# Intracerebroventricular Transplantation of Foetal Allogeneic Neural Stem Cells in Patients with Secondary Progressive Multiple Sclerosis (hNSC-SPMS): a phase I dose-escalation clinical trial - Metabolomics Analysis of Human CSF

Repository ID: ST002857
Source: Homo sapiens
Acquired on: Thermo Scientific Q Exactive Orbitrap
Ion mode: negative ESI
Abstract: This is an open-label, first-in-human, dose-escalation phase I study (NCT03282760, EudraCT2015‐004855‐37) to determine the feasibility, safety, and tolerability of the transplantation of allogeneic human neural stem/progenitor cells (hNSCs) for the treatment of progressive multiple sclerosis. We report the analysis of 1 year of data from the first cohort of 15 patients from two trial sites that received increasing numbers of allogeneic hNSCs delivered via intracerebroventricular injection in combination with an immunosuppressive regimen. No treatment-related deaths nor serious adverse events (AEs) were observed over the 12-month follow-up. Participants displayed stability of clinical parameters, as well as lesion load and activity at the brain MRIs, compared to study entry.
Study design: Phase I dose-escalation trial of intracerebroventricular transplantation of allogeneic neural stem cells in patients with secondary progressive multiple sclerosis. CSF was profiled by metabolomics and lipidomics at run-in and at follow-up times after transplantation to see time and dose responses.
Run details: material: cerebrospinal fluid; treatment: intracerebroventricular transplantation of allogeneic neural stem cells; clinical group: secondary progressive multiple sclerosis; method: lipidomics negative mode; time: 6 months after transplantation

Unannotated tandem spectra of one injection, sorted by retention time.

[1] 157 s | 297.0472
Small peaks, ≤ 10 %: 74.9895, 92.9998, 223.0277, 282.9953
Mid-size peaks, 10–30 %: 281.0163
Big peaks, > 30 %: 149.0085, 264.9848, 297.0472

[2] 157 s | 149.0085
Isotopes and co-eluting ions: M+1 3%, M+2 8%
Small peaks, ≤ 10 %: 59.9660, 74.9893, 92.9999
Big peaks, > 30 %: 149.0085

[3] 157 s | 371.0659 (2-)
Small peaks, ≤ 10 %: 92.1581, 299.0279
Mid-size peaks, 10–30 %: 149.0084, 281.0158, 339.0024, 371.0673
Big peaks, > 30 %: 89.0414, 223.0282

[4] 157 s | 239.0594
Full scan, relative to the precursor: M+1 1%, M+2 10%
Mid-size peaks, 10–30 %: 91.0207
Big peaks, > 30 %: 223.0280

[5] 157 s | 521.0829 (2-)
Mid-size peaks, 10–30 %: 281.0162, 282.9953, 299.0268, 339.0045, 431.0311, 521.0826
Big peaks, > 30 %: 59.0124, 89.0414, 340.9831, 371.0658

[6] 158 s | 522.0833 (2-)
Mid-size peaks, 10–30 %: 300.0271, 340.9835, 432.0337, 462.1172, 522.0826
Big peaks, > 30 %: 59.0124, 89.0415, 341.9828, 371.0661, 372.0665

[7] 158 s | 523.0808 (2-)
Mid-size peaks, 10–30 %: 342.9641, 342.9806, 416.9940, 451.0282
Big peaks, > 30 %: 59.0124, 89.0415, 371.0653, 373.0651, 433.0204, 523.0815

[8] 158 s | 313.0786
Small peaks, ≤ 10 %: 93.0000
Mid-size peaks, 10–30 %: 74.9893
Big peaks, > 30 %: 91.0207

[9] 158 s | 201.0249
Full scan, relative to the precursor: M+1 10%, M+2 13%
Small peaks, ≤ 10 %: 157.0341, 159.0140
Mid-size peaks, 10–30 %: 201.0247
Big peaks, > 30 %: 59.0124

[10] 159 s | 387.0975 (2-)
Small peaks, ≤ 10 %: 74.9893, 105.8305
Mid-size peaks, 10–30 %: 89.0414, 93.0000, 264.9846, 281.0158, 299.0266
Big peaks, > 30 %: 149.0086, 165.0400, 297.0476

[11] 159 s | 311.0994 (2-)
Small peaks, ≤ 10 %: 194.5853, 302.8675
Mid-size peaks, 10–30 %: 92.1519, 149.0084, 221.0488, 223.0284, 279.0378, 297.0463
Big peaks, > 30 %: 89.0414, 311.1000

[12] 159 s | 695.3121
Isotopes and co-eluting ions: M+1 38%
Mid-size peaks, 10–30 %: 353.7028, 490.3024, 560.7778
Big peaks, > 30 %: 59.0124

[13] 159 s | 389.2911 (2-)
Small peaks, ≤ 10 %: 149.0084, 266.9632, 301.0051, 317.0373, 373.0449
Mid-size peaks, 10–30 %: 59.0124
Big peaks, > 30 %: 208.9758, 282.9952, 299.0263

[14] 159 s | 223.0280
Small peaks, ≤ 10 %: 74.9893, 92.9999, 149.0085, 206.9970
Big peaks, > 30 %: 223.0280

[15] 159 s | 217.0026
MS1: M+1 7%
Mid-size peaks, 10–30 %: 217.0028
Big peaks, > 30 %: 59.0124, 174.9917

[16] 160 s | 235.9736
Small peaks, ≤ 10 %: 82.9011, 154.1474, 191.9827, 208.9497
Big peaks, > 30 %: 59.0124

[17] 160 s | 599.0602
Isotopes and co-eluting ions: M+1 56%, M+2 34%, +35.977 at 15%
Small peaks, ≤ 10 %: 105.9834, 129.0412, 189.1405, 282.8425, 282.8745, 491.0004
Big peaks, > 30 %: 418.9604

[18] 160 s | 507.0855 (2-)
Small peaks, ≤ 10 %: 243.0178, 299.0269, 445.0844
Mid-size peaks, 10–30 %: 59.0124, 281.0165, 339.0045, 461.1177
Big peaks, > 30 %: 89.0415, 225.0074, 371.0664

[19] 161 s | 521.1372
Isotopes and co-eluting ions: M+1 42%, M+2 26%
Mid-size peaks, 10–30 %: 281.0161, 282.9945, 299.0276, 339.0034, 431.0327, 461.1167
Big peaks, > 30 %: 59.0124, 89.0414, 340.9828, 371.0661

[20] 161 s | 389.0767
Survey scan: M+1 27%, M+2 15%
Small peaks, ≤ 10 %: 266.9641, 301.0055, 373.0432
Mid-size peaks, 10–30 %: 59.0124
Big peaks, > 30 %: 208.9758, 282.9953, 299.0265

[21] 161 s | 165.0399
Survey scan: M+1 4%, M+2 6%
Small peaks, ≤ 10 %: 74.9893, 91.0207, 93.0000
Mid-size peaks, 10–30 %: 165.0399
Big peaks, > 30 %: 149.0085

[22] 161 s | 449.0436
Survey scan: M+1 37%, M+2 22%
Small peaks, ≤ 10 %: 360.9712, 416.9807, 433.0138
Mid-size peaks, 10–30 %: 89.0415, 340.9823, 377.0032
Big peaks, > 30 %: 268.9433, 342.9619, 358.9931, 449.0431

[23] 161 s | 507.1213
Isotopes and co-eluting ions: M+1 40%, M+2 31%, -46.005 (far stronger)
Small peaks, ≤ 10 %: 357.0179, 416.9813, 445.0826
Mid-size peaks, 10–30 %: 59.0123, 225.0059, 281.0162, 282.9959, 461.1187
Big peaks, > 30 %: 89.0415, 371.0666

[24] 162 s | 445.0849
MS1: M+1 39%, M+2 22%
Small peaks, ≤ 10 %: 339.0038, 357.0139
Mid-size peaks, 10–30 %: 282.9955
Big peaks, > 30 %: 89.0414, 355.0349, 445.0851

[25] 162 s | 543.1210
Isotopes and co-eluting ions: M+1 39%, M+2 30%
Small peaks, ≤ 10 %: 79.9597
Mid-size peaks, 10–30 %: 90.1206, 390.4538, 543.1130
Big peaks, > 30 %: 89.0415, 371.0663

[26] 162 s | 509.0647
Mid-size peaks, 10–30 %: 59.0123, 136.8877, 236.1000, 358.9944
Big peaks, > 30 %: 89.0414, 268.9433, 342.9619, 373.0634, 418.9597, 449.0437

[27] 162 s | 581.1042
Mid-size peaks, 10–30 %: 59.0126, 282.9931, 354.6662, 398.9721, 415.0010
Big peaks, > 30 %: 89.0415, 340.9833, 431.0333, 491.0031, 521.0851

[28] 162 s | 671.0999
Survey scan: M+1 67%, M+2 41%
Small peaks, ≤ 10 %: 52.5772, 72.2881, 96.9652, 140.3910, 221.4910, 283.5780, 561.4731
Big peaks, > 30 %: 490.9997

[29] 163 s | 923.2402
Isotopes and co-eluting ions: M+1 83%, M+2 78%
Small peaks, ≤ 10 %: 282.9938, 339.0031, 355.0352, 389.0748
Mid-size peaks, 10–30 %: 281.0166, 299.0264, 445.0846
Big peaks, > 30 %: 89.0415, 371.0662, 461.1173

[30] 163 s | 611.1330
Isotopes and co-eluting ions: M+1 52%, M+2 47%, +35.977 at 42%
Small peaks, ≤ 10 %: 342.9659, 449.0425, 505.0528
Mid-size peaks, 10–30 %: 89.0414, 282.9959, 398.9709, 415.0009
Big peaks, > 30 %: 340.9828, 431.0323, 521.0829

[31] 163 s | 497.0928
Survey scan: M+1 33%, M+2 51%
Big peaks, > 30 %: 55.9661, 82.0750, 271.7238, 495.1221

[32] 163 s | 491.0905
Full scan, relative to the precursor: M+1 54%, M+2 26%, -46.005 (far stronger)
Mid-size peaks, 10–30 %: 64.9290, 95.0007, 114.0754, 300.3391, 377.0049
Big peaks, > 30 %: 268.9442, 342.9623, 358.9932, 449.0443, 491.0919

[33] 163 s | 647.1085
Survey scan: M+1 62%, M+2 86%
Mid-size peaks, 10–30 %: 205.7700, 398.9634, 414.9968, 424.0273, 522.6647, 526.0576, 628.9620
Big peaks, > 30 %: 340.9833, 431.0319, 521.0837

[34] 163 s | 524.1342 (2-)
Mid-size peaks, 10–30 %: 59.0124, 61.9870, 401.9672, 433.0293
Big peaks, > 30 %: 89.0415, 341.9829, 342.9810, 343.9814, 418.0005, 434.0310

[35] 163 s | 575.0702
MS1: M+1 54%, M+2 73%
Mid-size peaks, 10–30 %: 157.0851, 342.9624, 358.9928, 437.7984, 452.8807, 542.7108
Big peaks, > 30 %: 449.0419

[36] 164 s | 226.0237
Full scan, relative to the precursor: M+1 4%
Small peaks, ≤ 10 %: 55.9189, 74.9892, 76.9862, 92.9998, 151.0046, 152.0046, 209.9937
Big peaks, > 30 %: 226.0259

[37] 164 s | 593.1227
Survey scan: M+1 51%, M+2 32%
Mid-size peaks, 10–30 %: 114.1403, 340.9832, 376.2501, 415.0026, 431.0308, 521.0698, 581.1509
Big peaks, > 30 %: 89.0414, 593.1214

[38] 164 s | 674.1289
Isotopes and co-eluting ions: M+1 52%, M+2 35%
Small peaks, ≤ 10 %: 59.9997, 60.0602, 401.8958, 507.7419
Mid-size peaks, 10–30 %: 492.0028, 492.9930, 493.9984
Big peaks, > 30 %: 61.9869

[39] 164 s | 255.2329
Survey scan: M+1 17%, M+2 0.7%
Big peaks, > 30 %: 255.2329

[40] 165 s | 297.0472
Small peaks, ≤ 10 %: 74.9894, 223.0281, 265.0136, 282.9958
Mid-size peaks, 10–30 %: 281.0162
Big peaks, > 30 %: 149.0085, 264.9848, 297.0473

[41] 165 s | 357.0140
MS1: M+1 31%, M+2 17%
Small peaks, ≤ 10 %: 223.0293, 266.9619, 281.0157, 299.0250, 309.8398
Mid-size peaks, 10–30 %: 149.0084
Big peaks, > 30 %: 297.0481, 357.0142

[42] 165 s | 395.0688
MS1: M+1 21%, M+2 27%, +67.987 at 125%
Small peaks, ≤ 10 %: 76.0247, 100.1009, 149.0501, 152.0759, 305.9192
Mid-size peaks, 10–30 %: 178.7958, 395.0710
Big peaks, > 30 %: 205.0210, 247.0314

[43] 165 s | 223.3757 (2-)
Mid-size peaks, 10–30 %: 241.0389
Big peaks, > 30 %: 74.9893, 92.9998, 149.0087, 206.9962

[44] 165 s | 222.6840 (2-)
Mid-size peaks, 10–30 %: 241.0381
Big peaks, > 30 %: 74.9893, 92.9999, 149.0084, 206.9969

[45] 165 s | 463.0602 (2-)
Small peaks, ≤ 10 %: 90.0404, 281.0164
Mid-size peaks, 10–30 %: 91.0383, 283.0152, 341.0021, 371.0668, 372.0660, 447.0838
Big peaks, > 30 %: 89.0414, 373.0642

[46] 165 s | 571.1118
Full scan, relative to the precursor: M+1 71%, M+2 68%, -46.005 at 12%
Big peaks, > 30 %: 157.0310, 171.1114, 279.2198, 314.8640, 551.3497, 568.2707

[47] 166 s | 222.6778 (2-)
Mid-size peaks, 10–30 %: 241.0384
Big peaks, > 30 %: 74.9893, 92.9999, 149.0085, 206.9965

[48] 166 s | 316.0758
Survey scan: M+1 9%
Small peaks, ≤ 10 %: 76.9862, 92.0251, 93.0236, 94.9969, 224.0281
Mid-size peaks, 10–30 %: 74.9894, 92.0197, 93.0000
Big peaks, > 30 %: 91.0207, 93.0176

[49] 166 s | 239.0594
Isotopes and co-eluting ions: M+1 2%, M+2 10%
Small peaks, ≤ 10 %: 91.0207
Big peaks, > 30 %: 223.0280

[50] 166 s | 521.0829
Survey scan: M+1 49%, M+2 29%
Mid-size peaks, 10–30 %: 59.0124, 282.9957, 299.0266, 398.9721, 414.9997
Big peaks, > 30 %: 89.0414, 340.9825, 371.0662, 431.0327, 521.0833

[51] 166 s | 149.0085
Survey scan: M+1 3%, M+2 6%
Small peaks, ≤ 10 %: 59.9659, 74.9893, 86.8954, 93.0000, 140.1121
Big peaks, > 30 %: 149.0085

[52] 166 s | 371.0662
Small peaks, ≤ 10 %: 339.0023
Mid-size peaks, 10–30 %: 149.0084, 223.0280, 281.0155, 371.0661
Big peaks, > 30 %: 89.0414

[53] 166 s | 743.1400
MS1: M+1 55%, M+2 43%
Mid-size peaks, 10–30 %: 60.9683, 97.0927, 181.2133, 289.0372, 448.9562, 563.0355, 732.2152
Big peaks, > 30 %: 89.0415, 490.9994, 653.0907

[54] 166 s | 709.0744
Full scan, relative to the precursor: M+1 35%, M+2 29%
Mid-size peaks, 10–30 %: 401.9702, 521.7951, 670.1394
Big peaks, > 30 %: 491.0008, 492.9965

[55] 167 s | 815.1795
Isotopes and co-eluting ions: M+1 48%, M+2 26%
Mid-size peaks, 10–30 %: 90.8084
Big peaks, > 30 %: 67.6662, 89.0414, 114.1766, 202.4450, 491.0002, 678.0383

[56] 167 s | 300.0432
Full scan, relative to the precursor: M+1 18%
Small peaks, ≤ 10 %: 128.8389, 150.0092, 206.2171, 267.9614, 267.9864
Mid-size peaks, 10–30 %: 149.0082, 151.0047
Big peaks, > 30 %: 283.9941

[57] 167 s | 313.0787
Mid-size peaks, 10–30 %: 74.9893, 92.9999
Big peaks, > 30 %: 91.0207

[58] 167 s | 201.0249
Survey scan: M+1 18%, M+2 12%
Small peaks, ≤ 10 %: 157.0347, 159.0140
Mid-size peaks, 10–30 %: 201.0250
Big peaks, > 30 %: 59.0124

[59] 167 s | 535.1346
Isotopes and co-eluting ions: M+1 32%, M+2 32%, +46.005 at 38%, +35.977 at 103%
Mid-size peaks, 10–30 %: 72.8936, 228.8571, 282.9943, 321.9782, 325.8824
Big peaks, > 30 %: 89.0415, 355.0334, 445.0856

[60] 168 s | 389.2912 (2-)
Small peaks, ≤ 10 %: 149.0086, 266.9639, 301.0060, 317.0370, 373.0469
Mid-size peaks, 10–30 %: 59.0124
Big peaks, > 30 %: 208.9759, 282.9953, 299.0267

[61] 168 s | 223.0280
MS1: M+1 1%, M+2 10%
Small peaks, ≤ 10 %: 74.9893, 93.0000, 149.0088, 157.1629, 206.9975
Big peaks, > 30 %: 223.0280

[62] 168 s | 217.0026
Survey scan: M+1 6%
Small peaks, ≤ 10 %: 132.9808
Mid-size peaks, 10–30 %: 217.0028
Big peaks, > 30 %: 59.0124, 174.9916

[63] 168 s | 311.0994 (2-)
Small peaks, ≤ 10 %: 80.2833, 146.9385, 170.7316, 298.4876
Mid-size peaks, 10–30 %: 149.0087, 221.0484, 223.0277
Big peaks, > 30 %: 89.0414, 279.0379, 311.1000

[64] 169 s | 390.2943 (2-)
Small peaks, ≤ 10 %: 267.9645, 302.0061, 374.0450
Mid-size peaks, 10–30 %: 59.0124, 208.9761, 209.9761, 282.9953
Big peaks, > 30 %: 283.9958, 299.0267, 300.0271

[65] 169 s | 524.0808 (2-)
Mid-size peaks, 10–30 %: 341.9833, 373.0639
Big peaks, > 30 %: 59.0126, 61.9869, 89.0414, 342.9801, 343.9789, 374.0652, 434.0288, 524.0825

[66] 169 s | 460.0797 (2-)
Small peaks, ≤ 10 %: 264.9846, 282.9954, 355.0352, 357.0132, 373.0486, 445.0836
Mid-size peaks, 10–30 %: 281.0164, 339.0032
Big peaks, > 30 %: 89.0414, 371.0661

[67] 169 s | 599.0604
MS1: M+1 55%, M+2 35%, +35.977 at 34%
Small peaks, ≤ 10 %: 146.9662, 301.9357, 416.9883, 491.0015
Big peaks, > 30 %: 418.9599

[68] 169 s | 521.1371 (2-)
Mid-size peaks, 10–30 %: 281.0166, 299.0259, 339.0039, 415.0031
Big peaks, > 30 %: 59.0124, 89.0414, 282.9952, 340.9827, 371.0659, 431.0330

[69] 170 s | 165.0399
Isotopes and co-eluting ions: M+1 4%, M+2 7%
Small peaks, ≤ 10 %: 74.9893, 91.0207, 93.0000
Mid-size peaks, 10–30 %: 165.0399
Big peaks, > 30 %: 149.0085

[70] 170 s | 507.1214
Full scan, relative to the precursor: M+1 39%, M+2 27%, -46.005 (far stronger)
Small peaks, ≤ 10 %: 72.0233, 282.9950, 299.0283, 334.3205, 339.0039
Mid-size peaks, 10–30 %: 281.0169, 445.0822, 461.1162
Big peaks, > 30 %: 89.0415, 371.0665

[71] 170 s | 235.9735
Small peaks, ≤ 10 %: 60.0156, 61.0606, 70.8873, 79.9610, 104.0606, 150.1680, 223.0312
Big peaks, > 30 %: 59.0124

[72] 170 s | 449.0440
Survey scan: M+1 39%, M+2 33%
Small peaks, ≤ 10 %: 297.8610
Mid-size peaks, 10–30 %: 89.0415, 299.0271, 335.3251, 340.9829, 377.0042
Big peaks, > 30 %: 268.9427, 342.9619, 358.9911, 449.0408

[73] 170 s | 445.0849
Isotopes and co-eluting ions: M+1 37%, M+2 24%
Small peaks, ≤ 10 %: 339.0038, 357.0130
Mid-size peaks, 10–30 %: 282.9951
Big peaks, > 30 %: 89.0414, 355.0349, 445.0848

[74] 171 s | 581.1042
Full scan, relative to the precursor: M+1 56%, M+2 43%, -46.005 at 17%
Mid-size peaks, 10–30 %: 59.0124, 89.0415, 415.0013, 431.0349, 474.7964
Big peaks, > 30 %: 282.9951, 299.0271, 340.9820, 490.9996, 521.0848

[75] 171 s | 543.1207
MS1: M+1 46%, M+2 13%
Small peaks, ≤ 10 %: 74.9960, 123.0627, 222.7672, 461.1165
Mid-size peaks, 10–30 %: 371.0235
Big peaks, > 30 %: 89.0415, 281.0156, 371.0661

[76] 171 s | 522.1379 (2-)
Mid-size peaks, 10–30 %: 282.9960, 283.9953, 371.0663, 416.0014
Big peaks, > 30 %: 59.0124, 89.0414, 340.9836, 341.9832, 372.0669, 432.0331

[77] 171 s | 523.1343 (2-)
Mid-size peaks, 10–30 %: 284.9940, 341.9836, 416.9972, 463.1151
Big peaks, > 30 %: 59.0124, 89.0414, 340.9805, 342.9830, 373.0639, 433.0291

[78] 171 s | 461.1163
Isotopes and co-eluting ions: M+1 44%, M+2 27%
Small peaks, ≤ 10 %: 264.9855, 282.9960, 355.0349, 445.0853
Mid-size peaks, 10–30 %: 281.0162, 339.0034
Big peaks, > 30 %: 89.0414, 371.0661

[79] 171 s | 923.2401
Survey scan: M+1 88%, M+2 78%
Small peaks, ≤ 10 %: 282.9956, 339.0041, 355.0344
Mid-size peaks, 10–30 %: 281.0161, 299.0268, 445.0862
Big peaks, > 30 %: 89.0414, 371.0662, 461.1167

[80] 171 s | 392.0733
Mid-size peaks, 10–30 %: 69.9512, 140.9666, 211.9733, 259.1798, 283.9970, 300.0286
Big peaks, > 30 %: 284.9915, 285.9932, 301.0240, 302.0256

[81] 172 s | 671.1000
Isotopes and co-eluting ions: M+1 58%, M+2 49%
Big peaks, > 30 %: 491.0000

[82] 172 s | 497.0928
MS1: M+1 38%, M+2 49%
Big peaks, > 30 %: 50.1259, 61.0031, 61.1452, 77.9647, 112.1848, 125.1714, 142.0497, 187.6050, 294.5825

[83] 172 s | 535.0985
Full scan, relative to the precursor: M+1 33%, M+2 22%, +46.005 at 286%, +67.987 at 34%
Mid-size peaks, 10–30 %: 102.0151, 118.1289, 134.8410, 355.0355, 535.1025
Big peaks, > 30 %: 89.0414, 445.0865

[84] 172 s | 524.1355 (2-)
Mid-size peaks, 10–30 %: 341.9833
Big peaks, > 30 %: 59.0124, 61.9869, 89.0414, 342.9802, 343.9801, 373.0645, 374.0659, 417.9992, 434.0308

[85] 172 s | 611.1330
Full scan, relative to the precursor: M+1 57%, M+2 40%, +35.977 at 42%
Small peaks, ≤ 10 %: 295.0839, 329.7185, 398.9719
Mid-size peaks, 10–30 %: 282.9955, 342.9628, 415.0011
Big peaks, > 30 %: 89.0417, 340.9834, 431.0350, 521.0834

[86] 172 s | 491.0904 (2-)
Big peaks, > 30 %: 60.1365, 137.7109, 185.5960, 190.7710, 235.2059, 268.9433, 342.9637, 358.9937, 449.0444, 491.0854

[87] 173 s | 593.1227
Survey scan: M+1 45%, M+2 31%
Small peaks, ≤ 10 %: 70.0648, 80.0716, 163.0604, 223.0285, 435.2156
Mid-size peaks, 10–30 %: 340.9834, 415.0037, 431.0343
Big peaks, > 30 %: 89.0414, 593.1241

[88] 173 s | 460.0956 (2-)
Small peaks, ≤ 10 %: 223.0288, 282.9957, 355.0347
Mid-size peaks, 10–30 %: 339.0036, 445.0842
Big peaks, > 30 %: 89.0414, 281.0159, 371.0660

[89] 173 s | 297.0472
Small peaks, ≤ 10 %: 74.9894, 92.9999, 223.0287, 282.9954
Mid-size peaks, 10–30 %: 281.0160
Big peaks, > 30 %: 149.0085, 264.9849, 297.0473

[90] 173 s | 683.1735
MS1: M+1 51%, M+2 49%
Small peaks, ≤ 10 %: 62.8884, 80.8996, 105.9340
Mid-size peaks, 10–30 %: 278.8917, 337.1967, 340.9819, 415.0003, 646.8435
Big peaks, > 30 %: 89.0415, 593.1216

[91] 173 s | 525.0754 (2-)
Mid-size peaks, 10–30 %: 343.9801, 344.9803, 374.0646
Big peaks, > 30 %: 59.0125, 61.9870, 89.0416, 342.9818, 375.0641, 435.0298, 525.0814

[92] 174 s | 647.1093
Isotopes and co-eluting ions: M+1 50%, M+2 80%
Mid-size peaks, 10–30 %: 68.0463, 74.9692, 120.0321, 150.9561, 154.0926, 386.1152, 584.4526
Big peaks, > 30 %: 521.0817, 579.0425

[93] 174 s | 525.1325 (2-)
Mid-size peaks, 10–30 %: 283.0150, 301.0230, 374.0663
Big peaks, > 30 %: 59.0125, 61.9869, 89.0413, 342.9811, 344.9783, 373.0633, 375.0622

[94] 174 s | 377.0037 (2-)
Mid-size peaks, 10–30 %: 83.1327, 85.7133, 85.8032, 109.5632, 219.9995, 270.9230
Big peaks, > 30 %: 268.9444, 286.9534, 304.9640, 377.0038

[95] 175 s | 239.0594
Mid-size peaks, 10–30 %: 91.0207
Big peaks, > 30 %: 223.0279

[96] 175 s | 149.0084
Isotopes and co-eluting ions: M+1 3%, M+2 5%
Small peaks, ≤ 10 %: 59.9659, 74.9893, 92.9999
Big peaks, > 30 %: 149.0085

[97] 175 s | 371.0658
Small peaks, ≤ 10 %: 149.0086, 264.9841, 282.9960
Mid-size peaks, 10–30 %: 223.0280, 281.0158, 339.0041, 371.0663
Big peaks, > 30 %: 89.0414

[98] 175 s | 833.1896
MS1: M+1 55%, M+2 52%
Big peaks, > 30 %: 82.0812, 89.0415, 491.0012, 521.0815, 653.0963

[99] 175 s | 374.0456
Mid-size peaks, 10–30 %: 50.9473
Big peaks, > 30 %: 89.0414, 91.0207, 283.9954, 354.1724, 374.0467

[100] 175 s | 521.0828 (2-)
Mid-size peaks, 10–30 %: 281.0150, 282.9948, 299.0258, 415.0016
Big peaks, > 30 %: 59.0124, 89.0414, 340.9826, 371.0656, 431.0331, 521.0831
